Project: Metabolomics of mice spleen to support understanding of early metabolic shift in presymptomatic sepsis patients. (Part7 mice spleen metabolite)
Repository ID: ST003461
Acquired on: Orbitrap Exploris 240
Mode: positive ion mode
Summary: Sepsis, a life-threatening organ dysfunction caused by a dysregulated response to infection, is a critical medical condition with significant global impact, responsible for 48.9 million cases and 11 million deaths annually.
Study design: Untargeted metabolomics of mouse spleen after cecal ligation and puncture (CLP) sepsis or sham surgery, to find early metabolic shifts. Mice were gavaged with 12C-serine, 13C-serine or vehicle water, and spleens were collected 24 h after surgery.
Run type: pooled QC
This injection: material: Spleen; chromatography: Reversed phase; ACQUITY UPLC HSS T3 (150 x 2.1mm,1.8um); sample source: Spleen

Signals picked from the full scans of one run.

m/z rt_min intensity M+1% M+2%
109.028 1.12 3.7e5 - -
309.166 1.12 3.4e5 - -
241.031 1.12 3.1e5 - -
88.039 1.13 2.4e6 - -
116.034 1.13 1.3e6 - -
163.978 1.13 1.2e6 - -
148.004 1.13 1.0e6 - -
87.055 1.13 9.1e5 - -
170.092 1.13 8.0e5 - -
74.024 1.13 7.9e5 - -
539.021 1.13 6.6e5 - -
157.074 1.13 4.1e5 - -
95.060 1.13 3.2e5 - -
262.140 1.14 2.5e6 11 -
113.000 1.14 2.2e6 - -
108.011 1.14 1.3e6 - -
125.000 1.14 7.8e5 - -
376.051 1.14 6.6e5 - -
196.968 1.14 6.4e5 - -
127.021 1.14 4.0e5 - -
309.088 1.14 3.0e5 - -
222.029 1.15 2.3e6 6 -
86.096 1.15 1.9e6 6 -
206.055 1.15 9.7e5 - -
185.071 1.15 9.7e5 - -
193.082 1.15 9.3e5 - -
198.053 1.15 5.6e5 - -
401.216 1.15 5.3e5 - -
262.176 1.15 5.2e5 - -
358.210 1.15 5.0e5 - -
283.998 1.15 3.9e5 - -
445.206 1.15 3.2e5 - -
363.007 1.15 2.8e5 - -
248.160 1.16 2.8e6 14 -
216.063 1.16 2.1e6 - -
220.093 1.16 2.1e6 - -
110.027 1.16 5.0e5 - -
203.066 1.16 4.6e5 - -
272.090 1.16 4.5e5 - -
163.071 1.17 1.2e6 - -
189.980 1.17 3.8e5 - -
257.125 1.18 2.4e6 - -
250.122 1.18 2.0e6 - -
262.151 1.18 1.6e6 - -
289.162 1.18 5.9e5 - -
101.071 1.18 5.3e5 - -
248.088 1.18 4.6e5 - -
209.103 1.18 3.9e5 - -
258.144 1.18 3.8e5 - -
326.108 1.18 3.4e5 - -
102.055 1.19 2.5e6 6 -
203.223 1.19 1.7e6 10 -
358.185 1.19 1.3e6 - -
106.050 1.19 1.1e6 - -
159.076 1.19 6.9e5 - -
116.071 1.21 1.9e6 4 -
158.092 1.21 1.8e6 - -
120.102 1.21 1.5e6 - -
176.116 1.21 1.3e6 - -
221.077 1.21 1.3e6 10 -
247.058 1.21 1.0e6 - -
204.098 1.21 7.2e5 - -
157.108 1.21 7.1e5 - -
76.076 1.21 3.7e5 - -
157.170 1.22 2.6e6 9 -
192.123 1.22 2.5e6 8 -
102.055 1.22 2.4e6 6 -
280.092 1.22 1.7e6 11 -
191.066 1.22 1.2e6 - -
284.135 1.22 8.5e5 - -
125.001 1.22 5.9e5 - -
533.258 1.22 5.7e5 - -
173.056 1.22 3.4e5 - -
271.104 1.22 3.2e5 - -
187.071 1.22 3.1e5 - -
84.044 1.23 1.9e6 6 -
283.110 1.23 1.3e6 - -
198.097 1.23 1.3e6 - -
198.124 1.23 9.0e5 - -
124.087 1.23 8.3e5 - -
332.193 1.23 7.9e5 - -
247.986 1.23 7.5e5 - -
180.087 1.23 7.1e5 - -
153.092 1.23 4.2e5 - -
349.033 1.23 4.0e5 - -
166.114 1.23 3.8e5 - -
207.098 1.24 2.1e6 - -
104.071 1.24 9.1e5 - -
270.120 1.24 5.6e5 - -
301.152 1.24 4.4e5 - -
234.108 1.25 1.6e6 10 -
160.097 1.25 5.6e5 - -
161.128 1.26 2.6e6 8 -
144.102 1.26 1.5e6 8 -
249.072 1.26 1.1e6 - -
122.027 1.26 6.6e5 - -
290.146 1.26 5.5e5 - -
84.081 1.26 2.9e5 - -
289.162 1.27 1.5e6 8 -
207.207 1.27 6.4e5 - -
243.183 1.27 2.8e5 - -
205.082 1.28 1.0e6 - -
235.165 1.28 9.0e5 - -
203.053 1.28 8.5e5 9 -
285.119 1.28 5.7e5 - -
73.969 1.28 4.6e5 - -
219.027 1.28 4.5e5 - -
244.093 1.28 3.8e5 - -
85.028 1.28 3.2e5 - -
145.050 1.28 3.2e5 - -
163.060 1.28 3.1e5 - -
217.082 1.29 5.5e5 - -
189.087 1.31 4.1e5 - -
176.103 1.31 4.0e5 - -
166.053 1.31 4.0e5 - -
241.130 1.31 3.2e5 - -
363.235 1.32 8.8e5 - -
118.061 1.32 6.9e5 - -
173.042 1.32 5.7e5 - -
244.165 1.32 4.9e5 - -
318.202 1.32 4.3e5 - -
247.153 1.32 4.1e5 - -
146.081 1.32 2.8e5 - -
204.098 1.33 1.1e6 6 -
262.103 1.33 8.8e5 10 -
186.087 1.33 8.8e5 - -
187.071 1.33 6.9e5 - -
168.087 1.33 3.1e5 - -
113.000 1.34 2.9e6 - -
187.037 1.34 2.7e6 - -
204.087 1.34 2.1e6 9 -
198.089 1.34 1.9e6 7 -
184.073 1.34 1.7e6 - -
201.087 1.34 1.3e6 - -
222.097 1.34 1.1e6 - -
186.076 1.34 1.0e6 5 -
235.092 1.34 9.8e5 - -
159.076 1.34 9.7e5 7 -
244.079 1.34 9.2e5 8 -
260.053 1.34 8.6e5 11 -
256.069 1.34 5.8e5 - -
240.096 1.34 5.7e5 - -
138.055 1.34 4.1e5 - -
168.066 1.34 3.7e5 - -
126.055 1.34 3.0e5 - -
319.197 1.35 2.9e5 - -
87.044 1.36 1.8e6 - -
86.060 1.36 1.0e6 - -
370.074 1.36 7.1e5 - -
290.146 1.37 1.2e6 - -
192.980 1.37 3.6e5 - -
105.110 1.38 4.4e5 - -
275.135 1.39 2.6e6 12 -
202.078 1.39 2.0e6 11 -
102.091 1.39 1.4e6 - -
332.274 1.39 1.2e6 - -
191.103 1.39 1.2e6 - -
85.028 1.39 1.1e6 - -
69.137 1.39 1.0e6 - -
172.166 1.39 7.8e5 - -
203.086 1.39 5.1e5 - -
257.124 1.39 4.2e5 - -
173.092 1.39 4.1e5 - -
111.148 1.39 4.0e5 - -
120.066 1.39 3.5e5 - -
69.045 1.41 1.1e6 - -
163.110 1.41 8.2e5 - -
88.076 1.41 4.5e5 - -
188.176 1.42 2.5e6 - -
245.077 1.42 1.1e6 - -
263.087 1.42 1.1e6 - -
280.096 1.42 2.8e5 - -
289.187 1.43 2.3e6 - -
177.087 1.43 1.4e6 - -
247.042 1.43 7.1e5 - -
237.054 1.43 4.3e5 - -
263.016 1.43 3.5e5 - -
74.060 1.43 2.8e5 - -
117.959 1.44 1.4e6 - -
70.065 1.44 6.4e5 - -
76.076 1.44 5.9e5 - -
230.113 1.44 3.7e5 - -
114.091 1.44 3.5e5 - -
347.193 1.44 3.1e5 - -
390.210 1.44 3.0e5 - -
278.128 1.45 1.5e6 11 -
391.182 1.45 8.8e5 15 -
382.182 1.45 6.8e5 16 -
205.082 1.46 1.8e6 8 -
337.161 1.46 1.5e6 17 -
221.113 1.46 1.1e6 - -
222.097 1.46 7.7e5 8 -
162.076 1.46 4.4e5 - -
183.074 1.46 4.3e5 - -
276.155 1.46 3.4e5 - -
400.116 1.47 6.8e5 - -
215.995 1.47 6.8e5 - -
445.138 1.47 6.3e5 - -
276.119 1.47 4.9e5 - -
285.053 1.47 3.4e5 - -
399.108 1.47 3.2e5 - -
262.103 1.47 3.1e5 - -
231.134 1.47 2.7e5 - -
120.066 1.48 2.6e6 4 -
137.071 1.48 1.1e6 - -
244.079 1.48 5.3e5 9 -
204.087 1.50 1.1e6 8 -
187.071 1.50 4.6e5 - -
138.055 1.51 7.2e5 - -
186.076 1.51 6.2e5 8 -
89.964 1.52 5.3e5 - -
176.128 1.52 3.7e5 - -
247.042 1.52 3.3e5 - -
224.113 1.53 1.5e6 8 -
117.959 1.53 1.4e6 - -
206.102 1.53 4.4e5 - -
447.068 1.53 4.0e5 - -
263.146 1.54 1.8e6 - -
102.055 1.54 1.8e6 5 -
187.071 1.54 1.2e6 9 -
133.074 1.54 8.3e5 - -
162.956 1.54 5.8e5 - -
252.163 1.54 5.7e5 - -
194.048 1.54 5.2e5 - -
129.102 1.54 4.9e5 - -
201.632 1.54 4.6e5 - -
87.055 1.54 4.5e5 - -
130.050 1.54 4.4e5 - -
231.097 1.55 2.8e6 10 -
161.092 1.55 2.8e6 6 -
148.060 1.55 2.8e6 - -
244.165 1.55 2.6e6 12 -
200.103 1.55 1.8e6 10 -
276.192 1.55 1.5e6 - -
227.114 1.55 1.4e6 - -
144.102 1.55 9.2e5 - -
205.082 1.55 8.4e5 - -
272.172 1.55 8.2e5 - -
250.086 1.55 5.9e5 - -
262.103 1.55 5.0e5 - -
235.092 1.55 4.5e5 - -
173.092 1.55 4.3e5 - -
130.086 1.55 4.2e5 - -
278.128 1.55 4.1e5 - -
374.113 1.55 4.1e5 - -
221.113 1.55 3.9e5 - -
80.049 1.55 3.9e5 - -
74.060 1.55 3.7e5 - -
248.124 1.55 3.4e5 - -
172.108 1.55 3.1e5 - -
88.039 1.55 3.0e5 - -
190.132 1.55 2.8e5 - -
244.129 1.56 1.2e6 7 -
117.959 1.58 1.4e6 - -
237.135 1.58 6.5e5 13 -
156.077 1.58 6.3e5 - -
260.197 1.58 6.3e5 13 -
193.064 1.59 5.8e5 - -
215.016 1.59 5.6e5 7 -
168.032 1.59 2.7e5 - -
186.106 1.61 1.3e6 10 -
232.091 1.61 6.8e5 - -
277.103 1.62 2.4e6 11 -
259.092 1.62 1.8e6 10 -
283.169 1.62 5.1e5 23 -
223.075 1.62 3.1e5 - -
84.044 1.63 8.2e5 4 -
217.118 1.66 1.5e6 9 -
288.228 1.67 1.4e6 16 -
217.068 1.67 4.7e5 8 -
163.060 1.67 3.8e5 6 -
535.236 1.67 3.1e5 24 -
275.171 1.69 5.4e5 13 -
260.172 1.70 9.8e5 11 -
194.048 1.70 2.8e5 - -
248.160 1.73 2.7e6 10 -
74.096 1.73 1.7e6 5 -
117.959 1.73 1.6e6 - -
89.964 1.73 6.2e5 - -
80.049 1.74 6.5e5 - -
73.969 1.74 3.5e5 - -
302.067 1.76 6.7e5 - -
204.147 1.76 6.3e5 - -
201.645 1.76 2.9e5 13 -
147.076 1.79 2.2e6 5 -
90.055 1.79 1.4e6 - -
133.061 1.79 3.8e5 - -
169.058 1.79 2.9e5 - -
215.103 1.79 2.8e5 - -
173.092 1.80 7.0e5 7 -
414.143 1.80 3.2e5 - -
399.145 1.81 7.9e5 19 -
402.669 1.81 5.8e5 32 -
250.809 1.81 4.2e5 - -
80.049 1.82 1.2e6 - -
235.119 1.82 4.3e5 - -
119.090 1.83 1.2e6 7 -
218.011 1.83 8.9e5 7 10
289.085 1.83 7.4e5 - -
405.156 1.83 6.9e5 - -
406.163 1.83 6.2e5 16 -
693.233 1.83 3.6e5 - -
522.235 1.83 2.9e5 - -
204.098 1.84 1.2e6 8 -
290.182 1.84 1.1e6 12 -
347.199 1.84 1.0e6 38 -
187.071 1.84 7.8e5 6 -
431.236 1.84 5.9e5 17 -
317.193 1.85 1.1e6 13 -
159.076 1.85 8.4e5 8 -
199.069 1.85 7.4e5 - -
540.835 1.85 4.9e5 65 -
145.061 1.85 3.5e5 - -
348.085 1.85 3.2e5 - -
226.080 1.85 3.1e5 - -
461.283 1.85 2.8e5 - -
117.959 1.86 1.3e6 - -
231.145 1.86 9.7e5 18 -
80.049 1.88 1.5e6 5 -
222.112 1.88 1.1e6 - -
287.117 1.88 6.2e5 11 -
122.071 1.88 5.1e5 - -
374.215 1.88 2.8e5 - -
289.187 1.89 8.6e5 11 -
255.145 1.89 7.6e5 12 -
189.087 1.89 7.1e5 - -
256.275 1.89 3.1e5 - -
207.097 1.90 2.5e6 9 2
245.113 1.90 1.2e6 - -
417.198 1.90 8.4e5 18 -
180.069 1.90 5.9e5 - -
262.122 1.90 3.0e5 - -
120.066 1.90 2.9e5 - -
285.119 1.90 2.8e5 - -
117.959 1.91 1.3e6 - -
214.640 1.91 1.1e6 23 -
74.060 1.91 8.9e5 - -
187.108 1.91 4.6e5 - -
185.128 1.91 3.8e5 18 -
305.043 1.91 3.4e5 - -
369.709 1.91 3.2e5 27 -
369.250 1.91 3.2e5 24 -
284.135 1.92 8.0e5 12 -
130.050 1.93 2.9e6 6 -
84.044 1.93 1.3e6 4 -
145.050 1.93 7.3e5 - -
132.958 1.93 2.9e5 - -
246.181 1.95 2.8e6 11 -
173.092 1.95 1.3e6 7 -
251.671 1.95 3.7e5 22 -
234.108 1.97 2.7e6 9 -
203.103 1.97 5.1e5 10 -
217.082 1.97 4.6e5 6 -
375.199 1.97 2.8e5 - -
212.113 1.98 1.1e6 9 -
276.166 1.98 8.7e5 11 -
205.082 1.98 5.2e5 - -
180.087 1.98 2.8e5 - -
217.068 1.99 2.1e6 8 1
260.172 1.99 5.0e5 11 -
85.028 1.99 3.6e5 - -
163.060 1.99 3.5e5 - -
272.172 2.00 1.4e6 11 -
117.959 2.00 1.3e6 - -
235.092 2.00 4.3e5 - -
205.101 2.00 3.6e5 - -
89.964 2.02 5.5e5 - -
256.090 2.02 5.3e5 8 -
145.061 2.02 3.6e5 - -
69.045 2.02 3.1e5 - -
130.086 2.02 3.1e5 - -
144.065 2.04 4.8e5 - -
388.231 2.04 3.1e5 16 -
317.193 2.05 3.1e5 13 -
318.177 2.06 3.0e5 14 -
73.969 2.06 2.9e5 - -
84.044 2.08 1.5e6 4 -
102.055 2.08 8.6e5 4 -
251.070 2.08 6.0e5 9 5
262.176 2.08 3.0e5 14 -
391.182 2.09 4.0e5 16 -
190.964 2.10 5.9e5 - -
118.086 2.12 8.3e5 - -
417.246 2.12 2.9e5 20 -
264.101 2.14 8.6e5 10 -
101.060 2.16 1.6e6 5 -
117.959 2.16 1.6e6 - -
118.086 2.16 9.2e5 - -
89.964 2.16 4.9e5 4 -
69.045 2.16 3.4e5 - -
147.076 2.16 3.3e5 7 -
230.113 2.17 7.9e5 - -
73.969 2.17 4.0e5 - -
189.123 2.18 1.8e6 9 -
348.151 2.18 4.3e5 13 -
117.959 2.21 1.3e6 2 -
201.123 2.21 8.2e5 9 -
72.081 2.21 5.4e5 5 -
120.065 2.21 2.9e5 - -
246.156 2.24 2.6e6 10 1
